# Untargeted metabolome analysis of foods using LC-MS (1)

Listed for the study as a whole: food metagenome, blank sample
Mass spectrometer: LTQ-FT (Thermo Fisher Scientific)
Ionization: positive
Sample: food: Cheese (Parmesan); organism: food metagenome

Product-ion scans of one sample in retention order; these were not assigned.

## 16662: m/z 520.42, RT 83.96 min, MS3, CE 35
{(264.417 100) / (502.500 52) / (282.313 9) / (490.480 9) / (355.365 4) / (210.411 4) / (252.513 3)}

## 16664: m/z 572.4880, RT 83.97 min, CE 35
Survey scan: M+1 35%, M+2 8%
{(439.401 100) / (327.294 72) / (440.413 40) / (383.333 35) / (411.370 23) / (355.339 19) / (328.361 18) / (299.288 17) / (384.442 15) / (356.388 8) / (300.352 5)}

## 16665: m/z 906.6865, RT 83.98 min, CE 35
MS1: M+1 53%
{(582.505 100) / (788.280 50) / (875.553 35) / (743.233 33) / (688.379 26) / (429.079 21)}

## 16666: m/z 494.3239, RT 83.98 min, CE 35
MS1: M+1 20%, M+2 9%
{(476.504 100) / (184.018 19) / (484.934 6) / (475.814 5)}

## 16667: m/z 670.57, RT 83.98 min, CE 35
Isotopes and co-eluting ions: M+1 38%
{(565.476 100) / (652.941 39) / (537.779 21) / (397.326 20) / (488.018 18) / (653.580 17) / (425.322 15) / (299.347 10) / (383.251 10) / (651.805 7) / (481.486 6) / (605.698 6) / (410.858 6) / (610.144 6) / (620.390 5) / (472.415 4) / (438.214 3)}

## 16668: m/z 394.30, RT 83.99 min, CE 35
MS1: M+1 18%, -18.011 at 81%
{(362.400 100) / (341.283 76) / (377.343 71) / (376.055 62) / (271.049 54) / (373.399 44) / (250.232 40) / (352.996 30) / (374.306 23) / (282.014 10) / (329.150 8) / (367.446 8) / (160.970 8) / (360.364 8) / (345.094 7)}

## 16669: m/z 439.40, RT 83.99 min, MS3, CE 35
{(211.053 100) / (239.038 55) / (155.149 53) / (193.235 35) / (137.101 29) / (183.453 14)}

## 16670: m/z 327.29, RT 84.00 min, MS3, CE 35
{(155.061 100) / (95.038 20)}

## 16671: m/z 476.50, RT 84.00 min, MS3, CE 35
{(417.490 100) / (416.428 27) / (162.888 13) / (421.687 9)}

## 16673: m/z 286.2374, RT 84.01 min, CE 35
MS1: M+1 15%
{(131.959 100) / (268.068 99) / (240.055 32) / (85.985 7)}

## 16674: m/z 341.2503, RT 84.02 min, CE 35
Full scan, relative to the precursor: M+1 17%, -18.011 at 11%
{(323.350 100) / (322.680 8) / (217.098 6) / (247.254 5) / (305.375 5) / (231.216 4) / (294.291 4) / (299.372 3) / (121.056 3)}

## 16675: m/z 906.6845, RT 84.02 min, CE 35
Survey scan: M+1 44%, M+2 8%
{(582.641 100) / (804.141 19) / (607.818 7) / (812.163 7) / (565.067 5)}

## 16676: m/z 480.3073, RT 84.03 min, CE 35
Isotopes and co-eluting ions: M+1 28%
{(462.207 100) / (235.219 26) / (376.248 24) / (391.403 21) / (463.288 16) / (445.383 15) / (277.150 13) / (472.005 12) / (457.028 10) / (326.146 8) / (166.098 7) / (341.400 6) / (333.990 5) / (238.156 5) / (349.434 4) / (380.403 4) / (392.307 4)}

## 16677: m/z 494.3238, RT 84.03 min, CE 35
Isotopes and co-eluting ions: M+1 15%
{(476.400 100) / (183.941 20) / (311.325 3) / (484.900 3)}

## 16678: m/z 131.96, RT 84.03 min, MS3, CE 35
{(86.053 100)}

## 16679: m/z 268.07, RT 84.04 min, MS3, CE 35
{(240.100 100) / (239.348 33) / (86.111 11) / (250.226 7) / (148.054 6) / (224.190 5)}

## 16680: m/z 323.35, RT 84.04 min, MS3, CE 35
{(305.249 100) / (183.193 52) / (247.346 29) / (267.368 26) / (195.183 22) / (205.329 20) / (197.099 19) / (277.173 14) / (257.110 13) / (245.325 13) / (179.156 12) / (293.137 11) / (191.021 10) / (147.215 10) / (259.176 8) / (213.253 7) / (255.138 6) / (225.416 6) / (158.981 6) / (251.035 5) / (281.296 5) / (119.098 4) / (308.778 4) / (156.952 4) / (243.086 4) / (171.042 4) / (164.734 4) / (211.250 4)}

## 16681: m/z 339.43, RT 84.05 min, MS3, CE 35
{(265.192 100) / (247.213 87) / (120.952 32) / (134.993 30) / (149.107 26) / (194.855 25) / (109.168 24) / (181.181 19) / (163.179 18) / (96.912 10) / (199.159 9) / (263.132 8) / (106.943 8) / (150.797 8) / (176.813 6) / (114.987 6) / (125.071 6) / (164.923 5) / (167.032 5) / (209.603 5) / (183.327 4) / (207.392 3)}

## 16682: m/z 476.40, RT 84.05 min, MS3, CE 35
{(417.253 100) / (341.157 6) / (293.152 5) / (166.002 4) / (281.655 4) / (162.097 4) / (458.703 3)}

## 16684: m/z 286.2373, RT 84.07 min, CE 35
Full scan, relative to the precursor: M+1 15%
{(268.123 100) / (132.042 81) / (240.028 36) / (86.083 7)}

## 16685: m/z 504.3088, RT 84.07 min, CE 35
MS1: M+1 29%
{(486.231 100) / (363.316 88) / (443.309 9)}

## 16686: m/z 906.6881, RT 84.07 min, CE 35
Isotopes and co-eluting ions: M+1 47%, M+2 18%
{(582.523 100) / (564.830 29) / (888.173 22) / (757.658 17) / (570.183 15) / (861.622 9) / (584.700 7) / (674.528 7) / (889.003 7) / (550.121 4)}

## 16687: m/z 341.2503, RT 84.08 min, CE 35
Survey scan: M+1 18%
{(323.394 100) / (247.153 12) / (217.207 6) / (231.016 6) / (211.127 4)}

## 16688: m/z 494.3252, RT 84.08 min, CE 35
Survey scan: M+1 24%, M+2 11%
{(476.344 100) / (184.088 20) / (484.987 11) / (272.298 6) / (477.196 5) / (405.808 5) / (459.351 4) / (465.137 4) / (445.035 4) / (166.140 4) / (458.113 3) / (335.149 3)}

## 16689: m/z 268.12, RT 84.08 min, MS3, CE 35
{(240.046 100) / (195.080 3)}

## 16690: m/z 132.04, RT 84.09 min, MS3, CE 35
{(86.009 100)}

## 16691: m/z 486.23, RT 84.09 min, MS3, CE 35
{(443.314 100) / (289.328 86) / (177.359 15) / (332.323 14) / (271.318 9) / (154.746 7) / (315.196 7) / (317.258 4) / (179.040 4) / (374.237 4) / (285.239 4) / (437.617 3) / (318.980 3)}

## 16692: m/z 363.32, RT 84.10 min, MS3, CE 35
{(271.438 100) / (345.374 48) / (145.116 43) / (109.021 31) / (173.017 28) / (289.151 27) / (189.205 25) / (132.937 23) / (129.168 20) / (214.941 19) / (217.378 19) / (211.163 19) / (191.274 18) / (287.528 18) / (203.389 18) / (149.052 17) / (200.898 15) / (291.395 15) / (137.096 14) / (187.196 14) / (264.409 13) / (205.156 12) / (246.805 10) / (162.915 10) / (263.219 10) / (327.315 9) / (179.126 9) / (134.916 8)}

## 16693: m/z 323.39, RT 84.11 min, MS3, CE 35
{(305.217 100) / (183.103 58) / (245.206 39) / (197.095 25) / (247.339 21) / (287.290 19) / (169.068 17) / (147.014 15) / (205.463 13) / (163.155 11) / (281.200 11) / (149.086 10) / (267.286 10) / (211.136 9) / (131.028 8) / (120.954 8) / (237.342 8) / (229.359 8) / (95.047 7) / (175.189 7) / (295.275 7) / (180.865 5) / (135.161 5) / (265.226 5) / (153.011 5) / (111.081 4) / (249.211 4) / (191.330 4)}

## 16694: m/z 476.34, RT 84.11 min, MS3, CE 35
{(417.372 100) / (219.540 15) / (356.123 8) / (404.460 8) / (267.280 7) / (418.682 6)}

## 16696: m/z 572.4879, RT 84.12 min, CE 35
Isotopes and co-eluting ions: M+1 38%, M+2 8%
{(439.475 100) / (327.363 62) / (383.326 35) / (411.406 26) / (299.289 25) / (355.411 17)}

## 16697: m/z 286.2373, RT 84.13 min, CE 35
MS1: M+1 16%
{(268.115 100) / (132.012 76) / (240.065 25) / (85.965 8)}

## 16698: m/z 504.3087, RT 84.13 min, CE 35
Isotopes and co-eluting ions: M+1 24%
{(486.329 100) / (363.323 70) / (443.195 11) / (289.128 3)}

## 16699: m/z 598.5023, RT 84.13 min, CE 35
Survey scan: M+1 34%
{(465.520 100) / (437.431 97) / (409.491 57) / (355.363 39) / (381.376 36) / (581.575 31) / (299.219 31) / (383.345 20) / (411.147 18) / (563.295 10) / (557.428 9) / (417.429 7) / (508.433 7) / (580.557 6) / (244.096 6) / (411.768 3)}

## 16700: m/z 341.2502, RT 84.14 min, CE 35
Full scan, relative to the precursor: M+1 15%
{(323.241 100) / (247.255 5) / (135.076 4) / (216.955 4) / (149.123 4) / (231.138 4)}

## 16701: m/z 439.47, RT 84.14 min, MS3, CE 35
{(154.933 100) / (210.977 74) / (239.046 36) / (182.912 36) / (193.195 26) / (185.124 13) / (136.878 6)}

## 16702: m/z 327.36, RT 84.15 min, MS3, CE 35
{(154.886 100) / (99.039 20) / (94.689 16) / (136.789 12) / (183.069 12) / (127.051 10) / (229.112 10) / (141.071 8) / (109.213 5)}

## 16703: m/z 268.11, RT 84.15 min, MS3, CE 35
{(239.969 100) / (86.015 7)}

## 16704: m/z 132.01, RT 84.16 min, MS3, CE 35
{(86.016 100)}

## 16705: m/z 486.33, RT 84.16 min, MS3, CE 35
{(443.313 100) / (271.353 35) / (289.255 26) / (373.347 12) / (177.255 9) / (359.118 7) / (332.361 7) / (468.333 6) / (334.488 6) / (361.185 5) / (261.220 4) / (205.240 3)}

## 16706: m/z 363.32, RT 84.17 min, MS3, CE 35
{(345.515 100) / (271.409 65) / (289.477 38) / (269.490 29) / (132.961 20) / (173.130 17) / (211.178 16) / (175.044 15) / (251.226 15) / (171.145 14) / (135.060 13) / (119.100 13) / (201.261 12) / (187.176 12) / (149.162 12) / (261.293 11) / (177.129 11) / (183.169 10) / (207.137 10) / (185.180 9) / (203.210 9) / (217.374 9) / (305.378 9) / (131.095 8) / (215.210 8) / (326.964 8) / (152.895 8) / (161.186 8)}

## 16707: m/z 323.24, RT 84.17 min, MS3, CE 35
{(305.165 100) / (183.158 61) / (135.050 50) / (169.165 48) / (207.205 40) / (245.602 39) / (247.216 38) / (303.380 34) / (285.481 32) / (205.030 30) / (287.460 26) / (170.997 24) / (174.966 22) / (124.896 21) / (214.952 19) / (295.454 19) / (121.172 16) / (143.292 14) / (307.268 12) / (277.293 11) / (117.060 11) / (197.233 9) / (211.218 8) / (162.941 7) / (95.135 7) / (225.192 7) / (213.319 7) / (155.147 6)}

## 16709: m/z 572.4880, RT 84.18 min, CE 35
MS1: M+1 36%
{(439.441 100) / (327.261 60) / (383.364 31) / (411.442 21) / (299.248 15) / (355.428 14)}

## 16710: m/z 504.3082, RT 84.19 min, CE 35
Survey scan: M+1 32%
{(486.259 100) / (363.374 57) / (443.337 9) / (289.194 4)}

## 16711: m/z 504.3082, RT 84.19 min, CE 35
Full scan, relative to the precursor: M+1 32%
{(487.368 100) / (364.374 46) / (486.204 23) / (444.199 8) / (290.188 4) / (241.180 3) / (272.254 3)}

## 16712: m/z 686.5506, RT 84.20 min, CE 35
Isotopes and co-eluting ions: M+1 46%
{(355.281 100) / (650.834 43) / (641.962 39) / (549.489 32) / (655.531 27) / (566.670 21) / (637.508 20) / (669.627 20) / (449.364 19) / (668.417 18) / (501.171 15) / (565.768 14) / (557.644 13) / (409.430 13) / (567.568 13) / (554.489 13) / (582.645 12) / (356.325 11) / (521.159 10) / (324.120 9) / (598.770 9) / (603.153 8) / (425.487 8) / (258.110 8) / (346.395 8) / (426.350 7) / (441.490 7) / (538.558 6)}

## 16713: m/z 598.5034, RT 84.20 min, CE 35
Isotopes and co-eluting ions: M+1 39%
{(465.378 100) / (437.372 66) / (299.251 48) / (409.402 46) / (355.203 26) / (383.128 22) / (381.340 21) / (581.400 20) / (353.213 8) / (424.399 8) / (549.367 6) / (449.398 6) / (383.858 5) / (329.195 5) / (540.206 4) / (323.694 3)}

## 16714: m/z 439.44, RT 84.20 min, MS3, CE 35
{(211.248 100) / (155.055 33) / (183.124 25) / (238.831 8) / (137.182 7)}

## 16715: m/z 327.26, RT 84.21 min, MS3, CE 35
{(154.982 100) / (94.797 27) / (248.011 24) / (135.384 13) / (137.320 10) / (316.087 9) / (127.103 8) / (98.921 6)}

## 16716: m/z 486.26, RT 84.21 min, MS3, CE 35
{(443.356 100) / (289.226 40) / (271.422 16) / (332.294 14) / (468.220 8) / (303.476 5) / (457.514 4) / (273.352 3) / (469.719 3)}

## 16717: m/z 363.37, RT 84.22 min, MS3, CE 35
{(345.510 100) / (271.146 90) / (163.141 78) / (201.215 66) / (289.296 58) / (130.885 57) / (174.987 42) / (173.082 42) / (213.380 38) / (197.184 36) / (233.408 27) / (303.541 26) / (249.085 25) / (211.246 23) / (215.318 22) / (159.224 22) / (169.217 22) / (183.092 21) / (147.294 20) / (207.271 19) / (157.000 19) / (119.026 18) / (241.156 17) / (319.411 16) / (203.119 14) / (105.166 14) / (149.128 14) / (209.191 14)}
